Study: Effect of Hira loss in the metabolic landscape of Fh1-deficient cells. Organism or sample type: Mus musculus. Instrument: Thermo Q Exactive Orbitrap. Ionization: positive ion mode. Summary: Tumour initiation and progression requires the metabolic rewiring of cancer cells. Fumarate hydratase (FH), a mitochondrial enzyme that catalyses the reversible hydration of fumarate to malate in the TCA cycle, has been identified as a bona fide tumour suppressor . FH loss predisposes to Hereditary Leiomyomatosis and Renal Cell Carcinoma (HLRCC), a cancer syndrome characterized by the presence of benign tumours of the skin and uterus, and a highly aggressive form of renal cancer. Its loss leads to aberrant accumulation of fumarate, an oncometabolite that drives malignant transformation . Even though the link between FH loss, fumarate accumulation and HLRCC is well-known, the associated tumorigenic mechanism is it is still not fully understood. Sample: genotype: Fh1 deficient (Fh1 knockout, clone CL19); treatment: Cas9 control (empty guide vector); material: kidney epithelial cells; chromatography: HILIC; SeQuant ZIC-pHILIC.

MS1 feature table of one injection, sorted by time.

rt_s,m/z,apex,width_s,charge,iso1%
156,217.107,5.0e5,7,-,-
156,241.203,5.0e5,6,-,-
156,224.128,4.8e5,5,-,-
156,156.138,4.7e5,23,-,-
156,100.076,4.6e5,16,-,-
156,392.192,4.6e5,5,-,-
156,209.128,4.4e5,3,-,-
156,316.284,4.4e5,5,-,-
156,404.190,4.3e5,7,-,-
156,211.108,4.2e5,8,-,-
156,168.102,4.1e5,5,-,-
156,164.071,4.1e5,3,-,-
156,195.113,4.1e5,5,-,-
156,261.121,4.0e5,3,-,-
156,140.071,3.9e5,10,-,-
156,278.139,3.8e5,6,-,-
156,156.102,3.8e5,8,-,-
156,196.097,3.7e5,8,-,-
156,111.092,3.6e5,13,-,-
156,110.071,3.5e5,7,-,-
156,320.170,3.5e5,9,-,-
156,155.118,3.3e5,5,-,-
156,89.071,3.3e5,42,-,-
156,330.203,3.3e5,7,-,-
156,110.060,3.2e5,6,-,-
156,290.160,3.2e5,9,-,-
156,97.076,3.2e5,5,-,-
156,300.144,3.1e5,9,-,-
156,258.133,3.1e5,7,-,-
156,140.107,2.8e5,12,-,-
156,200.128,2.7e5,13,-,-
156,142.123,2.5e5,12,-,-
156,149.071,2.4e5,44,-,-
156,186.112,2.3e5,15,-,-
156,197.128,2.0e5,8,-,-
156,277.154,2.0e5,22,-,-
157,167.093,2.1e6,6,-,-
157,246.170,1.6e6,5,-,-
157,219.134,1.4e6,5,-,-
157,406.202,1.3e6,10,-,-
157,113.071,1.3e6,7,-,-
157,342.373,1.2e6,5,-,-
157,157.097,8.0e5,7,-,-
157,193.108,7.8e5,5,-,-
157,506.205,7.3e5,3,-,-
157,172.097,7.2e5,5,-,-
157,169.097,6.4e5,12,-,-
157,198.112,5.9e5,6,-,-
157,140.082,5.6e5,6,-,-
157,422.184,4.9e5,5,-,-
157,136.062,4.7e5,5,-,-
157,246.133,4.6e5,9,-,-
157,284.294,4.5e5,6,-,-
157,154.086,4.4e5,6,-,-
157,116.071,4.3e5,14,-,-
157,227.139,4.2e5,6,-,-
157,243.134,4.1e5,10,-,-
157,167.118,3.0e5,8,-,-
157,167.082,2.8e5,17,-,-
157,137.071,2.5e5,10,-,-
157,299.160,2.1e5,26,-,-
157,331.186,2.1e5,15,-,-
157,216.123,2.0e5,7,-,-
158,146.027,2.1e6,5,-,-
158,150.055,1.9e6,5,-,-
158,139.050,1.9e6,5,-,-
158,121.040,1.9e6,3,-,-
158,304.284,1.0e6,5,-,-
158,430.389,9.4e5,9,1,32
158,260.160,8.7e5,8,-,-
158,158.081,6.5e5,7,-,-
158,168.113,6.2e5,12,-,-
158,261.159,4.2e5,13,-,-
158,438.178,3.2e5,7,-,-
159,88.076,1.8e6,62,-,-
159,138.055,7.2e5,6,-,-
159,280.121,5.7e5,6,-,-
159,254.160,5.2e5,5,-,-
159,198.124,4.8e5,8,-,-
159,318.279,3.7e5,16,-,-
159,185.092,3.6e5,51,-,-
159,426.357,2.8e5,9,-,-
159,156.077,2.4e5,20,-,-
159,302.284,2.3e5,11,-,-
160,347.140,1.7e6,5,-,-
160,428.275,1.6e6,38,-,-
160,171.078,1.1e6,5,-,-
160,196.077,1.0e6,5,-,-
160,124.076,8.2e5,7,-,-
160,138.066,5.3e5,38,-,-
160,274.055,4.8e5,6,-,-
160,203.103,4.5e5,7,-,-
160,188.176,4.2e5,20,-,-
160,344.034,4.2e5,51,-,-
160,99.055,4.0e5,33,-,-
160,266.138,3.4e5,8,-,-
160,195.081,2.8e5,6,-,-
160,284.331,2.7e5,14,-,-
160,76.074,2.3e5,12,-,-
160,124.039,2.3e5,5,-,-
162,180.086,2.2e5,40,-,-
162,438.378,2.0e5,20,-,-
162,302.138,2.0e5,31,-,-
163,486.280,3.1e5,38,-,-
163,376.059,2.5e5,38,-,-
164,128.071,4.3e5,51,-,-
164,126.103,3.9e5,22,-,-
164,136.087,3.9e5,30,-,-
164,117.066,2.2e5,9,-,-
164,72.081,2.1e5,14,-,-
164,94.065,2.0e5,37,-,-
165,88.076,2.2e6,49,-,-
165,146.980,1.4e6,62,-,-
165,219.097,1.2e6,37,-,-
165,81.045,8.3e5,69,-,-
165,146.165,8.2e5,20,-,-
165,372.065,7.8e5,49,1,14
165,323.174,5.0e5,20,-,-
165,155.081,2.4e5,38,-,-
166,377.145,3.3e5,9,-,-
166,212.078,2.9e5,43,-,-
167,157.170,5.5e5,50,-,-
167,168.069,2.8e5,78,-,-
169,151.061,3.2e5,7,-,-
170,656.252,5.0e5,24,1,27
170,283.103,3.3e5,7,-,-
170,425.178,2.5e5,36,-,-
171,74.060,5.0e5,52,-,-
171,686.200,2.3e5,15,-,-
172,90.091,2.1e6,34,-,-
172,453.187,1.6e6,9,1,20
172,309.326,8.8e5,30,-,-
172,405.199,7.3e5,36,-,-
172,100.112,6.6e5,49,-,-
172,235.080,5.5e5,37,-,-
172,221.115,4.1e5,5,-,-
172,105.074,4.0e5,42,-,-
172,96.064,3.8e5,26,-,-
172,332.005,3.4e5,52,-,-
172,241.079,3.1e5,30,-,-
172,446.167,3.0e5,35,-,-
173,202.107,1.7e6,9,1,9
173,134.027,9.7e5,9,-,-
173,184.097,6.7e5,10,-,-
173,461.210,3.9e5,6,-,-
173,246.114,3.6e5,9,-,-
173,275.103,3.1e5,36,-,-
173,323.181,2.3e5,6,-,-
173,98.023,2.1e5,8,-,-
173,390.223,2.0e5,9,-,-
173,316.162,2.0e5,35,-,-
174,324.091,5.7e5,8,-,-
174,109.076,3.9e5,24,-,-
174,265.175,3.7e5,8,-,-
174,258.074,2.5e5,7,-,-
174,130.159,2.1e5,19,-,-
176,220.127,5.4e5,9,-,-
176,90.055,3.3e5,13,-,-
176,115.123,2.1e5,38,-,-
177,255.145,6.0e5,10,-,-
177,175.108,3.8e5,12,-,-
177,388.253,2.1e5,28,-,-
178,369.348,4.1e5,31,-,-
178,210.170,2.0e5,36,-,-
179,98.984,4.1e5,19,-,-
179,132.065,4.0e5,7,-,-
179,257.113,2.0e5,5,-,-
180,268.104,1.4e6,9,1,10
180,251.077,5.9e5,7,-,-
180,479.191,5.8e5,10,-,-
180,137.046,2.7e5,8,-,-
180,164.092,2.0e5,8,-,-
181,258.108,4.4e5,10,-,-
181,182.056,2.6e5,9,-,-
183,315.158,1.5e6,37,-,-
183,112.050,4.3e5,9,-,-
184,409.174,9.6e5,8,1,23
184,205.118,2.9e5,12,-,-
185,146.081,1.1e6,10,-,-
185,180.077,2.5e5,8,-,-
185,212.075,2.3e5,19,-,-
186,171.076,1.4e6,14,-,-
186,86.060,8.3e5,28,-,-
187,189.087,5.1e5,38,-,-
187,192.086,2.9e5,8,-,-
187,173.092,2.4e5,28,-,-
188,281.295,1.2e6,31,1,21
188,126.055,5.8e5,101,-,-
188,126.066,3.4e5,13,-,-
188,112.076,2.8e5,28,-,-
188,135.101,2.2e5,45,-,-
190,136.062,1.6e6,9,-,-
190,215.139,6.1e5,9,-,-
191,246.145,3.1e5,17,-,-
191,96.044,2.5e5,9,-,-
192,230.248,2.0e6,15,-,-
192,332.999,3.8e5,49,-,-
192,114.055,3.5e5,16,-,-
192,320.294,3.3e5,21,-,-
193,241.154,1.5e6,80,1,13
